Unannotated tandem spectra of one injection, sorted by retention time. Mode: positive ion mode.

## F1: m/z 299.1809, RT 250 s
127.111 | 0.073
239.195 | 0.030
250.934 | 0.036
253.164 | 0.050
257.256 | 0.046
281.246 | 0.040
297.221 | 0.055
299.182 | 1.000

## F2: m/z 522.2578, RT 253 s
95.085 | 0.090
167.976 | 0.106
355.279 | 0.128
385.271 | 0.513
385.801 | 0.086
461.205 | 0.242
479.220 | 0.108
481.233 | 1.000
482.239 | 0.159
522.261 | 0.346

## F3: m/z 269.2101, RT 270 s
96.087 | 0.112
118.002 | 0.135
119.084 | 0.138
149.060 | 0.175
155.101 | 0.112
165.064 | 0.118
224.157 | 0.109
235.204 | 0.121
253.216 | 0.164
269.209 | 1.000

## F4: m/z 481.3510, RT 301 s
184.879 | 0.094
312.770 | 0.099
339.286 | 0.101
382.331 | 0.097
405.334 | 0.097
423.353 | 0.138
478.375 | 0.116
479.322 | 0.244
479.369 | 0.130
481.350 | 1.000

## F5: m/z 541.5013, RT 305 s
140.068 | 0.109
289.216 | 0.084
311.363 | 0.084
360.255 | 0.084
442.234 | 0.087
459.434 | 0.097
489.353 | 0.092
531.282 | 0.097
539.367 | 0.198
541.503 | 1.000

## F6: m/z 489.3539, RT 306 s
133.099 | 0.050
135.114 | 0.050
153.125 | 0.096
171.135 | 0.089
179.176 | 0.051
263.240 | 0.099
281.251 | 0.067
487.106 | 0.083
487.363 | 0.275
489.357 | 1.000

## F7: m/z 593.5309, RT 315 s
115.055 | 0.149
247.241 | 0.138
277.216 | 0.177
279.231 | 0.166
307.237 | 0.177
351.166 | 0.149
492.464 | 0.138
575.516 | 0.540
590.432 | 0.336
593.535 | 1.000

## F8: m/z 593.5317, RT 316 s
111.119 | 0.142
117.963 | 0.148
197.166 | 0.119
523.432 | 0.148
531.334 | 0.127
532.329 | 0.121
575.518 | 0.187
576.526 | 0.172
590.385 | 0.127
593.530 | 1.000

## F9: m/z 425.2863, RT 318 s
124.132 | 0.074
181.086 | 0.063
189.006 | 0.051
213.112 | 0.051
281.989 | 0.051
283.127 | 0.049
343.125 | 0.059
387.320 | 0.122
414.285 | 0.054
425.290 | 1.000

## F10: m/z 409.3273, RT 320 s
144.987 | 0.069
145.101 | 0.085
195.069 | 0.079
223.206 | 0.118
227.951 | 0.102
338.285 | 0.083
363.326 | 0.060
373.312 | 0.065
407.153 | 0.062
409.329 | 1.000

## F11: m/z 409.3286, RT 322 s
80.947 | 0.144
165.126 | 0.053
175.072 | 0.084
184.071 | 0.064
249.221 | 0.062
277.215 | 0.051
373.356 | 0.080
407.287 | 0.062
407.459 | 0.077
409.330 | 1.000

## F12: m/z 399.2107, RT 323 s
126.099 | 0.104
133.975 | 0.119
134.972 | 0.113
184.077 | 0.214
310.177 | 0.110
315.177 | 0.107
357.193 | 0.104
368.276 | 0.119
368.760 | 0.130
399.207 | 1.000

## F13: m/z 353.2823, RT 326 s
75.012 | 0.224
95.022 | 0.284
113.076 | 0.366
257.103 | 0.231
267.254 | 0.276
288.848 | 0.254
331.312 | 1.000
332.301 | 0.537
349.193 | 0.254
349.318 | 0.433

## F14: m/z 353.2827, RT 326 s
95.019 | 0.121
131.090 | 0.117
147.077 | 0.138
189.001 | 0.151
295.279 | 0.168
311.294 | 0.108
313.291 | 0.304
329.283 | 0.104
331.304 | 1.000
351.213 | 0.121

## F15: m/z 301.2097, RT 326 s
86.107 | 0.025
98.105 | 0.032
159.973 | 0.027
163.137 | 0.031
240.233 | 0.025
258.252 | 0.160
259.251 | 0.059
276.256 | 0.099
299.112 | 0.028
301.209 | 1.000

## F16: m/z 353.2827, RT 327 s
77.005 | 0.130
117.070 | 0.196
209.075 | 0.196
241.151 | 0.141
253.210 | 0.130
255.211 | 0.137
313.289 | 0.211
331.174 | 0.263
331.299 | 1.000
351.238 | 0.178

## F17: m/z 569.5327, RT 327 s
240.128 | 0.021
283.280 | 0.026
311.316 | 0.026
551.512 | 0.039
552.517 | 0.030
566.393 | 0.022
566.440 | 0.034
567.409 | 0.022
567.447 | 0.031
569.530 | 1.000

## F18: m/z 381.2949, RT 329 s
85.099 | 0.112
127.034 | 0.134
135.116 | 0.100
199.063 | 0.109
255.086 | 0.161
312.248 | 0.155
338.342 | 0.213
340.157 | 0.146
359.186 | 0.201
381.299 | 1.000

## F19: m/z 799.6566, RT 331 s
184.073 | 1.000
185.075 | 0.103
435.344 | 0.047
437.186 | 0.053
521.135 | 0.043
633.469 | 0.055
635.482 | 0.043
689.311 | 0.047
796.419 | 0.043
796.668 | 0.044

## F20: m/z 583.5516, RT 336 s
299.137 | 0.228
392.261 | 0.170
423.229 | 0.170
465.394 | 0.268
518.329 | 0.201
557.322 | 0.228
558.127 | 0.188
563.463 | 0.183
581.609 | 0.174
583.547 | 1.000

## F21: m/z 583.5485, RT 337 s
151.153 | 0.169
222.855 | 0.179
237.110 | 0.185
282.307 | 0.200
287.135 | 0.205
302.158 | 0.185
343.194 | 0.174
449.203 | 0.195
581.292 | 0.179
583.542 | 1.000

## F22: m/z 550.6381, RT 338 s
188.998 | 0.731
231.207 | 0.808
251.199 | 0.827
293.248 | 0.750
424.755 | 0.769
494.320 | 0.808
514.454 | 0.788
530.425 | 1.000
531.460 | 0.615
547.412 | 0.692

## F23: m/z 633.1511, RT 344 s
167.055 | 0.034
225.062 | 0.036
356.071 | 0.061
357.071 | 0.075
372.101 | 0.038
374.106 | 0.038
430.096 | 0.039
447.120 | 0.073
631.470 | 0.065
633.153 | 1.000

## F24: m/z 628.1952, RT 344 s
266.998 | 0.286
281.053 | 0.311
285.012 | 0.275
297.082 | 0.209
299.059 | 0.280
355.070 | 0.539
356.074 | 0.665
371.101 | 1.000
372.097 | 0.390
445.125 | 0.313

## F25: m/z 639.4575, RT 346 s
306.104 | 0.051
329.237 | 0.052
353.283 | 0.562
354.290 | 0.142
359.217 | 0.250
360.218 | 0.060
361.236 | 0.120
568.160 | 0.046
637.443 | 0.046
639.456 | 1.000

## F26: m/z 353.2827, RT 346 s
87.046 | 0.063
121.068 | 0.061
127.095 | 0.059
179.143 | 0.059
195.105 | 0.093
195.174 | 0.057
331.308 | 0.117
332.305 | 0.061
351.250 | 0.065
353.280 | 1.000

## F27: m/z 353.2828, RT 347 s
131.100 | 0.254
147.084 | 0.330
179.176 | 0.297
239.085 | 0.229
265.027 | 0.254
266.980 | 0.297
313.288 | 0.237
331.298 | 1.000
338.341 | 0.271
351.261 | 0.263

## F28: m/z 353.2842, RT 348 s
95.016 | 0.102
97.105 | 0.136
101.063 | 0.094
167.032 | 0.116
195.098 | 0.114
290.884 | 0.134
295.275 | 0.102
313.300 | 0.128
331.303 | 0.659
353.282 | 1.000

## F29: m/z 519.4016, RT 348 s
210.196 | 0.053
237.145 | 0.058
238.145 | 0.059
239.160 | 1.000
240.167 | 0.080
303.227 | 0.163
304.231 | 0.069
405.376 | 0.046
517.390 | 0.082
519.401 | 0.791

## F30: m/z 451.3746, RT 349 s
198.077 | 0.055
223.162 | 0.087
302.878 | 0.057
304.806 | 0.069
361.243 | 0.166
408.286 | 0.077
429.196 | 0.074
447.407 | 0.079
449.252 | 0.109
451.373 | 1.000

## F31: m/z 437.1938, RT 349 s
80.944 | 0.105
123.036 | 0.114
204.984 | 0.121
289.244 | 0.111
321.132 | 0.095
393.990 | 0.163
417.364 | 0.186
418.335 | 0.095
435.350 | 0.118
437.192 | 1.000

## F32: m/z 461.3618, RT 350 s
101.071 | 0.107
117.961 | 0.117
137.051 | 0.168
139.076 | 0.117
157.013 | 0.129
181.131 | 0.117
261.111 | 0.117
359.204 | 0.217
458.978 | 0.107
461.361 | 1.000

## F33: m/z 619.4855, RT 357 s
287.942 | 0.039
339.249 | 0.248
340.245 | 0.028
373.957 | 0.035
477.987 | 0.051
540.003 | 0.083
558.012 | 0.077
581.378 | 0.028
617.473 | 0.231
619.491 | 1.000

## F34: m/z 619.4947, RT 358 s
290.931 | 0.035
331.952 | 0.037
337.233 | 0.054
339.251 | 0.147
477.986 | 0.034
539.999 | 0.147
616.461 | 0.036
617.315 | 0.047
617.474 | 0.309
619.489 | 1.000

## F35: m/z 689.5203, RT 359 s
192.068 | 0.102
207.049 | 0.109
293.169 | 0.135
521.410 | 0.097
575.262 | 0.130
646.427 | 0.125
652.411 | 0.099
686.437 | 0.219
687.439 | 0.145
689.512 | 1.000

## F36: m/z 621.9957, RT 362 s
269.932 | 0.123
339.252 | 0.104
413.969 | 0.068
457.984 | 0.059
475.991 | 0.083
477.979 | 0.063
540.011 | 0.132
618.471 | 0.076
619.490 | 1.000
620.495 | 0.351

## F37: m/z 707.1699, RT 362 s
242.938 | 0.052
355.059 | 0.062
369.375 | 0.052
371.097 | 0.105
418.025 | 0.056
511.334 | 0.054
617.608 | 0.046
663.460 | 0.062
675.403 | 0.064
707.170 | 1.000

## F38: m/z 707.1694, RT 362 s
342.020 | 0.039
355.066 | 0.050
357.064 | 0.122
371.109 | 0.045
372.103 | 0.091
373.102 | 0.060
431.088 | 0.041
447.139 | 0.040
646.973 | 0.038
707.168 | 1.000

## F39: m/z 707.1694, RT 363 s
207.032 | 0.044
287.004 | 0.034
355.071 | 0.095
356.073 | 0.064
357.067 | 0.040
371.089 | 0.050
372.096 | 0.052
373.101 | 0.037
431.088 | 0.046
707.167 | 1.000

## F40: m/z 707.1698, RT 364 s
299.056 | 0.046
356.067 | 0.048
371.092 | 0.084
372.108 | 0.046
373.100 | 0.106
374.115 | 0.047
417.836 | 0.042
447.139 | 0.041
705.451 | 0.043
707.170 | 1.000

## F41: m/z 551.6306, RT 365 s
180.138 | 0.068
210.974 | 0.062
299.316 | 0.105
302.217 | 0.091
302.909 | 0.062
305.116 | 0.062
353.277 | 0.089
490.474 | 0.068
519.126 | 0.070
551.632 | 1.000

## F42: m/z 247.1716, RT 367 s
121.972 | 0.029
124.086 | 1.000
125.088 | 0.212
148.086 | 0.034
181.971 | 0.031
204.066 | 0.057
206.140 | 0.054
224.869 | 0.027
247.171 | 0.139

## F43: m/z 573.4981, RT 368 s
157.122 | 0.102
195.098 | 0.110
284.923 | 0.086
302.802 | 0.089
318.205 | 0.096
386.354 | 0.110
406.202 | 0.096
570.505 | 0.091
571.470 | 0.139
573.497 | 1.000

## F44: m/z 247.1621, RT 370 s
124.085 | 1.000
125.075 | 0.056
148.084 | 0.162
149.080 | 0.050
189.114 | 0.202
207.142 | 0.056
228.226 | 0.062

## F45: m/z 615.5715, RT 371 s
120.987 | 0.063
282.101 | 0.076
284.916 | 0.080
299.257 | 0.060
339.242 | 0.085
414.207 | 0.076
429.828 | 0.058
437.263 | 0.060
559.508 | 0.074
615.579 | 1.000

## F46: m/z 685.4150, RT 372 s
316.859 | 0.727
346.159 | 0.796
361.784 | 0.772
371.175 | 0.727
513.342 | 0.932
515.918 | 0.772
524.277 | 0.727
558.794 | 0.727
577.992 | 1.000
641.931 | 0.727

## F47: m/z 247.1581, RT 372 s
124.086 | 1.000
125.090 | 0.138
165.068 | 0.048
165.114 | 0.075
166.198 | 0.035
190.114 | 0.047
224.856 | 0.043
230.140 | 0.067
235.892 | 0.055
247.162 | 0.161

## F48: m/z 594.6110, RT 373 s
80.946 | 0.115
161.018 | 0.107
235.091 | 0.088
282.284 | 0.115
297.238 | 0.093
309.331 | 0.148
310.311 | 1.000
311.319 | 0.189
327.332 | 0.340
413.858 | 0.121

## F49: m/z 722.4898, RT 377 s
551.325 | 0.064
607.384 | 0.066
607.425 | 0.043
608.397 | 0.072
663.460 | 0.126
664.451 | 0.047
684.926 | 0.048
685.435 | 1.000
685.495 | 0.096
686.440 | 0.309

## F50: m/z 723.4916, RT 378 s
551.332 | 0.055
552.332 | 0.022
607.395 | 0.044
608.393 | 0.032
663.451 | 0.150
664.462 | 0.055
665.473 | 0.028
685.436 | 1.000
686.441 | 0.301
687.441 | 0.062

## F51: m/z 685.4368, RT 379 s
685.286 | 0.006
685.437 | 1.000

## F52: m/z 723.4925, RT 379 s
439.201 | 0.033
496.263 | 0.028
551.331 | 0.059
607.395 | 0.071
608.393 | 0.049
663.451 | 0.105
664.461 | 0.055
685.437 | 1.000
686.442 | 0.319
687.447 | 0.063

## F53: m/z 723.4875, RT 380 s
383.129 | 0.020
495.269 | 0.061
551.323 | 0.083
552.342 | 0.024
607.388 | 0.091
663.451 | 0.158
664.456 | 0.085
685.437 | 1.000
686.441 | 0.344
687.439 | 0.066

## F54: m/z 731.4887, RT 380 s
270.791 | 0.085
311.886 | 0.079
341.022 | 0.099
444.791 | 0.079
559.503 | 0.108
623.471 | 0.081
686.438 | 0.816
687.440 | 1.000
688.456 | 0.290
689.474 | 0.087

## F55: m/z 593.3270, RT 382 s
192.929 | 0.165
303.232 | 0.161
306.944 | 0.174
309.326 | 0.254
310.307 | 0.373
310.326 | 0.263
311.294 | 0.203
327.338 | 1.000
371.818 | 0.174
508.712 | 0.157

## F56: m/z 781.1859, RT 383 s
124.087 | 0.141
223.062 | 0.075
266.996 | 0.092
301.052 | 0.081
355.068 | 0.142
357.066 | 0.083
372.106 | 0.148
373.083 | 0.096
663.462 | 0.091
781.188 | 1.000

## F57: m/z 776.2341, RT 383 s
184.069 | 0.250
223.061 | 0.277
281.049 | 0.271
285.003 | 0.284
299.056 | 0.356
355.067 | 1.000
359.029 | 0.349
371.103 | 0.983
372.094 | 0.319
445.117 | 0.339

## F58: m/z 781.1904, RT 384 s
299.062 | 0.061
299.082 | 0.056
355.065 | 0.090
356.071 | 0.093
371.102 | 0.143
372.100 | 0.140
373.101 | 0.141
445.127 | 0.054
446.117 | 0.073
781.188 | 1.000

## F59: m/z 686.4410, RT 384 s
133.098 | 0.014
180.891 | 0.012
263.229 | 0.015
554.335 | 0.018
568.046 | 0.015
602.836 | 0.014
616.483 | 0.018
682.431 | 0.014
683.402 | 0.017
686.441 | 1.000

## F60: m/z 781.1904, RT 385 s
297.082 | 0.051
355.065 | 0.093
356.068 | 0.071
357.071 | 0.052
359.031 | 0.054
371.103 | 0.049
372.100 | 0.079
373.094 | 0.080
505.103 | 0.050
781.188 | 1.000

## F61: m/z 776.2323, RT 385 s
184.071 | 0.417
223.062 | 0.323
297.082 | 0.469
355.067 | 0.716
356.064 | 0.398
359.029 | 0.480
371.103 | 1.000
372.110 | 0.390
429.085 | 0.409
445.120 | 0.590

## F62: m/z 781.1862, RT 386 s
124.077 | 0.069
297.084 | 0.089
356.073 | 0.143
359.022 | 0.088
371.101 | 0.152
372.094 | 0.107
373.100 | 0.087
446.122 | 0.087
521.143 | 0.080
781.186 | 1.000

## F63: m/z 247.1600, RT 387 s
80.948 | 0.087
124.085 | 1.000
125.091 | 0.118
165.120 | 0.040
206.136 | 0.064
222.860 | 0.050

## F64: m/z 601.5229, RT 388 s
147.996 | 0.107
267.854 | 0.110
325.324 | 0.124
340.776 | 0.107
394.892 | 0.144
397.326 | 0.151
437.321 | 0.114
498.699 | 0.127
599.462 | 0.271
601.521 | 1.000

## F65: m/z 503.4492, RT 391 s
121.015 | 0.070
158.968 | 0.081
165.925 | 0.067
268.849 | 0.083
279.904 | 0.072
333.910 | 0.099
424.684 | 0.103
448.962 | 0.078
501.376 | 0.067
503.453 | 1.000

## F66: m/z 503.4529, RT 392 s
82.943 | 0.107
90.976 | 0.130
216.925 | 0.098
244.840 | 0.110
257.035 | 0.095
325.742 | 0.113
347.875 | 0.087
348.221 | 0.107
481.032 | 0.098
503.450 | 1.000

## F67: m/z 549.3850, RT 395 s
125.973 | 0.921
140.053 | 0.869
239.233 | 0.921
296.301 | 0.921
298.349 | 0.974
393.905 | 1.000
413.207 | 0.974
471.457 | 0.974
505.190 | 0.947
547.487 | 0.974

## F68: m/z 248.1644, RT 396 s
80.947 | 0.114
107.966 | 0.045
124.086 | 1.000
131.935 | 0.036
138.977 | 0.045
148.089 | 0.135
165.113 | 0.057
191.040 | 0.033
206.151 | 0.060
206.219 | 0.022

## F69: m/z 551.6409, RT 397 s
169.915 | 0.150
182.887 | 0.160
199.167 | 0.191
254.829 | 0.289
291.922 | 0.165
299.110 | 0.170
345.154 | 0.191
537.484 | 0.150
549.348 | 0.165
551.633 | 1.000

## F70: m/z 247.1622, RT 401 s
80.949 | 0.150
109.968 | 0.105
124.086 | 1.000
125.087 | 0.097
129.939 | 0.068
148.082 | 0.171
149.088 | 0.068
165.112 | 0.148
221.907 | 0.068
230.139 | 0.068

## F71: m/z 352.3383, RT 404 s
91.058 | 0.125
115.095 | 0.127
217.201 | 0.141
239.203 | 0.101
251.269 | 0.114
311.305 | 0.099
329.322 | 1.000
330.291 | 0.130
330.331 | 0.367
352.337 | 0.706

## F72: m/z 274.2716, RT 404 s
217.105 | 0.108
274.273 | 1.000

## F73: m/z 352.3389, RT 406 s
75.026 | 0.676
127.095 | 0.166
145.102 | 0.196
161.135 | 0.183
259.246 | 0.149
309.305 | 0.134
311.306 | 0.205
329.321 | 1.000
330.321 | 0.290
352.340 | 0.812

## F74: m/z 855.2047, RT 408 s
223.058 | 0.076
281.046 | 0.084
355.059 | 0.130
356.065 | 0.112
357.065 | 0.123
371.096 | 0.248
373.097 | 0.197
429.084 | 0.118
445.125 | 0.121
855.206 | 1.000

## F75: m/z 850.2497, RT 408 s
281.051 | 0.276
285.002 | 0.241
297.083 | 0.250
299.058 | 0.332
355.069 | 1.000
356.070 | 0.696
359.029 | 0.426
371.100 | 0.662
429.084 | 0.384
445.114 | 0.338

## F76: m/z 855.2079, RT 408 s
355.067 | 0.204
356.064 | 0.170
357.063 | 0.122
359.026 | 0.114
371.098 | 0.312
372.104 | 0.162
445.126 | 0.129
446.117 | 0.140
447.109 | 0.110
855.208 | 1.000

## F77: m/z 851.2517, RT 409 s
223.059 | 0.445
285.005 | 0.379
355.063 | 1.000
371.054 | 0.302
371.101 | 0.952
372.094 | 0.265
429.090 | 0.298
446.120 | 0.338
447.111 | 0.382
577.128 | 0.298

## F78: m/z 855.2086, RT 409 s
222.075 | 0.063
355.066 | 0.139
357.072 | 0.147
360.028 | 0.062
371.102 | 0.444
372.103 | 0.129
373.103 | 0.072
446.108 | 0.090
457.713 | 0.071
855.210 | 1.000

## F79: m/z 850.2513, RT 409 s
281.049 | 0.260
355.071 | 1.000
356.068 | 0.392
371.100 | 0.769
372.107 | 0.256
373.087 | 0.237
429.085 | 0.361
445.124 | 0.231
446.121 | 0.288
503.093 | 0.237

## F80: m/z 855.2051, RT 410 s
223.062 | 0.254
355.067 | 0.314
356.061 | 0.203
371.105 | 0.378
372.097 | 0.152
373.095 | 0.149
374.106 | 0.200
429.085 | 0.219
446.125 | 0.171
855.209 | 1.000

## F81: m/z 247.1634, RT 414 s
80.889 | 0.040
124.086 | 1.000
125.089 | 0.147
137.095 | 0.031
146.934 | 0.031
161.000 | 0.037
165.112 | 0.068
205.967 | 0.052
206.143 | 0.086
247.163 | 0.173

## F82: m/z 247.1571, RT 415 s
80.948 | 0.116
82.947 | 0.051
124.085 | 1.000
148.089 | 0.096
163.963 | 0.081
164.957 | 0.049
165.111 | 0.046
204.856 | 0.057
206.139 | 0.175
207.125 | 0.048

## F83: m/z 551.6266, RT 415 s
80.951 | 0.150
81.004 | 0.121
214.830 | 0.094
313.059 | 0.137
379.809 | 0.091
413.197 | 0.121
429.196 | 0.085
548.187 | 0.094
549.488 | 0.124
551.632 | 1.000

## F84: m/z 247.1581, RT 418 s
80.951 | 0.077
107.965 | 0.053
124.086 | 1.000
125.087 | 0.047
148.089 | 0.102
174.908 | 0.061
181.976 | 0.044
189.112 | 0.075
206.139 | 0.137
219.096 | 0.052

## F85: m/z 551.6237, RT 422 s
107.963 | 0.109
158.970 | 0.092
218.915 | 0.101
219.034 | 0.092
250.937 | 0.098
266.972 | 0.092
296.256 | 0.092
431.890 | 0.104
468.966 | 0.112
551.631 | 1.000

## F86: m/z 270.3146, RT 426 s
82.941 | 0.074
135.002 | 0.082
156.050 | 0.097
159.192 | 0.105
270.312 | 1.000

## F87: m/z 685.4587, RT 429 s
90.975 | 1.000
137.967 | 0.737
243.943 | 0.807
288.001 | 0.772
327.063 | 0.666
356.077 | 0.684
519.396 | 0.702
541.982 | 0.789
629.562 | 0.789
649.486 | 0.807

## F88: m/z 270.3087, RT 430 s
80.945 | 0.077
124.083 | 0.080
140.177 | 0.080
208.881 | 0.060
253.178 | 0.058
270.311 | 1.000

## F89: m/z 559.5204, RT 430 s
80.956 | 0.125
191.034 | 0.102
206.890 | 0.186
216.099 | 0.108
223.882 | 0.102
288.881 | 0.110
335.273 | 0.145
376.833 | 0.128
557.306 | 0.154
559.521 | 1.000

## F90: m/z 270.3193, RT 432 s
96.923 | 0.293
138.917 | 0.227
157.967 | 0.480
160.082 | 0.213
164.114 | 0.347
186.221 | 0.866
205.049 | 0.480
234.077 | 0.267
254.249 | 1.000
255.244 | 0.333

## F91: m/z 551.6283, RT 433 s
90.977 | 0.094
136.049 | 0.094
267.122 | 0.087
268.848 | 0.094
310.148 | 0.089
323.131 | 0.118
345.248 | 0.094
417.846 | 0.085
512.992 | 0.116
551.632 | 1.000

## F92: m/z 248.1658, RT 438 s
80.947 | 0.062
82.944 | 0.033
124.060 | 0.051
124.086 | 1.000
125.089 | 0.079
134.992 | 0.041
165.117 | 0.081
189.111 | 0.116
203.910 | 0.051
206.143 | 0.027

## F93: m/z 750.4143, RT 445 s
80.949 | 0.159
216.920 | 0.135
332.151 | 0.116
373.982 | 0.094
693.346 | 0.174
694.352 | 0.118
709.381 | 1.000
710.395 | 0.322
711.388 | 0.348
712.382 | 0.225

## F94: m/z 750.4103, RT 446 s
80.947 | 0.151
90.976 | 0.163
140.066 | 0.202
216.921 | 0.375
218.916 | 0.242
416.089 | 0.115
693.351 | 0.311
709.382 | 1.000
710.389 | 0.387
711.380 | 0.495

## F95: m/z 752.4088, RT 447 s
158.966 | 0.085
216.922 | 0.119
410.846 | 0.164
654.303 | 0.097
693.352 | 0.174
709.383 | 1.000
710.391 | 0.318
711.388 | 0.607
712.365 | 0.105
750.439 | 0.089

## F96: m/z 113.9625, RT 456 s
90.947 | 0.047
113.963 | 1.000

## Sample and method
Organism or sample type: Homo sapiens
MS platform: maXis
Preparation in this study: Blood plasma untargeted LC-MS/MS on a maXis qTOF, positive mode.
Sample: treatment: probe drugs (omeprazole, dextromethorphan, caffeine, midazolam); method: LC-MS/MS positive mode maXis; clinical group: before antibiotics; time: 000 min after dosing; material: blood plasma
Title: INN - Drug Metabolism Blood
